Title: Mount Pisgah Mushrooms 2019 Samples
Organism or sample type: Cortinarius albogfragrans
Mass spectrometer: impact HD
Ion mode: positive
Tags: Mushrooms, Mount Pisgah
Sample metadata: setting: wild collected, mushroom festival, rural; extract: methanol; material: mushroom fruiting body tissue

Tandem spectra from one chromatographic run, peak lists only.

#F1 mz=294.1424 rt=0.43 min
Mass Abundance
86.067 12.48
87.002 6.77
88.009 7.51
96.999 6.81
98.068 6.76
112.013 8.65
127.014 5.85
128.082 11.95
132.077 7.77
143.034 10.02
156.043 4.16
161.047 19.85
164.085 4.87
168.080 4.26
170.096 4.99
194.099 4.22
210.094 6.17
212.111 33.79
230.122 100.00
231.125 9.03
248.133 4.65
258.119 41.97
259.122 4.74
276.130 22.97

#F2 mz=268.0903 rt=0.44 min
Mass Abundance
136.038 100.00
137.022 15.09
152.034 10.43

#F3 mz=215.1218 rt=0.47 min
Mass Abundance
70.034 63.72
72.049 44.70
94.036 12.46
95.030 9.96
96.053 8.50
104.023 6.12
116.045 89.16
117.048 5.51
121.051 56.84
122.052 9.48
125.047 7.34
136.064 6.00
137.071 5.09
138.078 100.00
139.081 26.32
154.074 16.42
168.092 18.29
182.072 98.10
183.075 21.88
195.094 4.30
196.088 5.79

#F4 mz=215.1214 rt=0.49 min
Mass Abundance
70.033 49.61
72.049 43.29
84.051 8.73
88.083 9.75
94.036 8.98
95.030 16.35
96.053 7.68
104.020 4.75
116.044 100.00
117.048 5.03
121.050 43.38
122.053 6.49
136.061 8.49
138.078 71.34
139.080 5.94
146.035 10.72
154.072 8.07
158.075 7.86
163.029 4.12
168.091 5.76
182.073 73.68
183.074 9.57
196.089 4.54
197.083 4.57
199.044 4.19

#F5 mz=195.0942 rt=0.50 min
Mass Abundance
108.053 4.85
135.068 100.00
136.071 7.36
149.085 64.79
150.089 6.90
177.082 12.82
195.094 31.40

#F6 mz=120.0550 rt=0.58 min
Mass Abundance
77.008 67.38
78.012 5.74
91.025 44.43
95.021 27.20
102.018 7.83
103.027 100.00
104.029 13.78
105.017 39.55
118.039 9.72
120.055 17.49

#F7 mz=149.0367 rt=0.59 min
Mass Abundance
77.008 37.13
79.024 14.77
84.015 25.71
84.051 5.77
85.017 4.04
91.025 13.85
93.042 4.90
95.020 24.58
103.027 100.00
104.030 12.13
105.018 24.79
107.019 4.31
108.043 4.90
121.042 6.04

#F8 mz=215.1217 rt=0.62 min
Mass Abundance
70.033 38.67
72.049 32.69
84.013 5.16
84.051 10.21
84.928 4.63
110.046 4.22
116.044 100.00
117.047 8.05
158.074 9.44
168.057 4.16

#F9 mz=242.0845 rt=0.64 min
Mass Abundance
84.052 16.61
86.064 11.23
95.032 7.26
98.032 7.71
109.994 6.98
110.046 18.71
112.049 7.15
116.045 5.96
120.054 29.27
121.050 59.52
122.056 7.54
127.024 9.81
129.076 9.25
130.040 8.00
132.057 5.84
141.081 11.97
144.078 6.07
148.055 12.19
149.049 100.00
150.054 10.21
158.973 13.67
163.067 9.92
178.064 6.18
181.076 33.06
181.114 9.47
182.078 8.91
190.067 29.44
191.065 22.46
196.083 7.54
197.107 10.83
197.150 6.18
208.075 10.49
223.093 11.46
224.074 7.54
240.086 23.14
240.134 8.39

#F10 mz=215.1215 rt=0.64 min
Mass Abundance
70.032 39.11
72.049 23.96
84.050 6.03
95.033 7.99
116.045 100.00
124.966 4.04
143.049 5.20
169.114 4.64

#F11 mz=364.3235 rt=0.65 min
Mass Abundance
218.173 100.00
219.177 15.19
290.236 6.37
364.323 23.44

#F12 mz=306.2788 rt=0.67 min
Mass Abundance
218.173 100.00
219.177 13.96
306.279 29.13

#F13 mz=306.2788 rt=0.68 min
Mass Abundance
161.111 4.17
218.173 100.00
219.177 13.78
306.279 27.73

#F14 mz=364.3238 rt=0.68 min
Mass Abundance
218.173 100.00
219.177 14.26
290.235 6.77
364.323 23.22

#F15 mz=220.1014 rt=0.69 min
Mass Abundance
90.025 12.61
91.025 4.29
95.021 9.07
97.995 15.46
105.041 5.92
120.056 13.98
124.050 35.02
133.064 51.14
134.070 5.78
142.063 9.33
145.077 8.68
146.074 4.31
148.053 4.13
159.095 6.22
161.111 16.40
177.058 8.68
178.065 6.06
184.076 5.00
189.145 4.42
202.090 6.97
218.174 100.00

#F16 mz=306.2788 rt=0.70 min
Mass Abundance
161.111 4.45
218.173 100.00
219.177 14.06
306.279 27.51

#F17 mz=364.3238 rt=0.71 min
Mass Abundance
218.173 100.00
219.177 13.98
290.236 7.32
364.323 23.38

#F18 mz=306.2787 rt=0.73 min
Mass Abundance
218.173 100.00
219.177 14.07
306.279 26.95

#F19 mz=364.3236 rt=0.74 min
Mass Abundance
218.173 100.00
219.176 15.65
290.236 6.76
364.324 25.66

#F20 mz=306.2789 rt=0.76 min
Mass Abundance
161.111 4.40
218.173 100.00
219.177 13.89
306.279 26.22

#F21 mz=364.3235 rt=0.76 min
Mass Abundance
218.173 100.00
219.177 16.13
290.236 8.41
364.323 23.24

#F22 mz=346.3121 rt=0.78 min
Mass Abundance
112.085 7.55
218.173 100.00
219.176 14.89
346.312 53.96

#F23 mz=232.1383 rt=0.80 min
Mass Abundance
70.032 4.84
84.050 9.33
84.999 100.00
86.002 5.36
86.066 20.02
144.078 9.87
161.112 5.28
173.059 8.56
218.173 54.35
219.176 5.07
232.138 6.26

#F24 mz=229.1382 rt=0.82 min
Mass Abundance
69.038 6.03
70.033 100.00
71.039 4.23
84.999 22.52
86.067 62.70
116.044 54.49
229.139 7.76

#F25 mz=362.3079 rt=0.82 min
Mass Abundance
112.085 17.31
129.114 14.09
216.158 7.95
218.173 64.50
219.177 6.54
234.169 100.00
235.173 13.81
248.186 5.02
290.237 5.59
291.231 4.39
362.308 89.26

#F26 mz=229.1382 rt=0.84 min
Mass Abundance
69.038 6.56
70.033 100.00
86.067 56.93
116.045 83.54
229.137 6.34

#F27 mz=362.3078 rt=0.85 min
Mass Abundance
112.085 10.84
129.114 8.44
218.173 100.00
219.177 9.31
234.169 38.60
235.173 5.92
248.186 8.36
290.236 8.25
362.308 32.47

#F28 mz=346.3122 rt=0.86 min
Mass Abundance
112.085 7.19
218.173 100.00
219.177 13.68
346.312 53.32

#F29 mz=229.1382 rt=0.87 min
Mass Abundance
69.038 6.52
70.033 74.71
86.067 55.47
116.044 100.00
117.047 4.51
121.050 8.67
158.062 4.61
229.138 4.19

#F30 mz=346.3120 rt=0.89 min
Mass Abundance
112.086 6.99
218.173 100.00
219.176 13.89
346.312 53.47

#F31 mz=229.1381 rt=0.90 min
Mass Abundance
69.038 4.92
70.033 31.76
72.049 4.04
86.067 61.47
116.044 100.00
121.050 25.07
169.058 18.44
211.072 8.83

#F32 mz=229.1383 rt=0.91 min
Mass Abundance
69.038 5.91
70.033 30.93
72.048 4.60
86.067 61.04
116.044 100.00
117.047 4.07
121.050 11.42
169.059 4.91

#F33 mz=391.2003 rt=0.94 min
Mass Abundance
116.045 7.98
164.086 10.86
184.077 4.79
212.111 14.48
229.138 5.82
230.123 100.00
231.126 12.19
242.087 6.54
248.135 5.67
307.154 25.32
308.158 4.14
355.177 25.22
373.189 5.99

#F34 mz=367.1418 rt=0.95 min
Mass Abundance
70.034 7.85
84.014 6.40
84.051 9.92
86.066 6.75
110.044 25.73
112.085 4.96
118.038 6.24
120.055 14.53
129.077 11.11
130.041 13.46
132.057 9.50
144.056 15.45
146.038 41.24
147.039 5.19
147.091 7.09
156.056 16.92
161.110 5.75
166.064 8.23
168.061 9.68
170.040 6.22
178.052 51.32
183.069 7.67
188.051 50.10
203.033 5.26
218.048 7.38
218.174 100.00
219.177 44.46
229.079 17.35
230.064 4.49
238.078 19.20
240.085 5.26
258.101 5.48
290.237 6.71
332.101 9.52
364.320 12.61
365.326 13.31

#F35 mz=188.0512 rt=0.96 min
Mass Abundance
91.025 14.16
115.027 29.71
116.031 6.77
117.032 13.12
118.039 100.00
119.042 6.07
142.042 20.64
143.050 59.62
144.056 19.65
145.060 4.75
146.037 30.79
170.039 10.20

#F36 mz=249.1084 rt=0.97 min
Mass Abundance
106.038 5.22
114.029 4.90
118.039 7.66
130.041 8.43
144.057 5.17
157.054 8.26
158.075 17.33
168.060 22.24
170.074 4.93
179.134 4.79
185.088 100.00
186.092 10.96
203.100 6.04
204.084 7.06
231.096 29.79
249.109 30.79

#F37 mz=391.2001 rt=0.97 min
Mass Abundance
86.066 4.27
116.044 9.39
164.085 12.30
194.098 5.34
212.110 18.04
229.138 5.32
230.123 100.00
231.125 11.27
242.086 5.21
248.134 6.85
307.153 32.54
308.156 5.58
309.167 4.50
355.177 26.25
373.189 7.45

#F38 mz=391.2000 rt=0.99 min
Mass Abundance
86.067 4.35
116.044 9.30
164.086 11.31
194.099 4.96
212.110 16.22
229.139 5.92
230.122 100.00
231.126 10.94
242.088 5.25
248.134 6.71
307.153 31.23
308.157 7.17
309.168 4.30
355.178 30.49
356.181 4.90
373.188 7.04

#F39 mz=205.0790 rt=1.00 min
Mass Abundance
91.026 5.45
99.063 10.73
115.028 5.83
117.031 5.62
118.039 100.00
119.043 5.72
130.040 6.66
132.056 13.89
142.041 9.99
143.050 14.12
144.057 13.43
146.037 40.43
159.069 26.44
170.040 6.67
187.103 67.63
188.052 5.32
188.107 6.66

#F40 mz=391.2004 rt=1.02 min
Mass Abundance
116.044 7.66
164.085 14.54
194.098 5.24
212.110 17.85
229.138 5.58
230.123 100.00
231.124 11.20
242.087 5.58
248.134 5.74
307.154 31.15
308.157 6.00
355.177 26.29
356.181 5.23
373.188 5.65
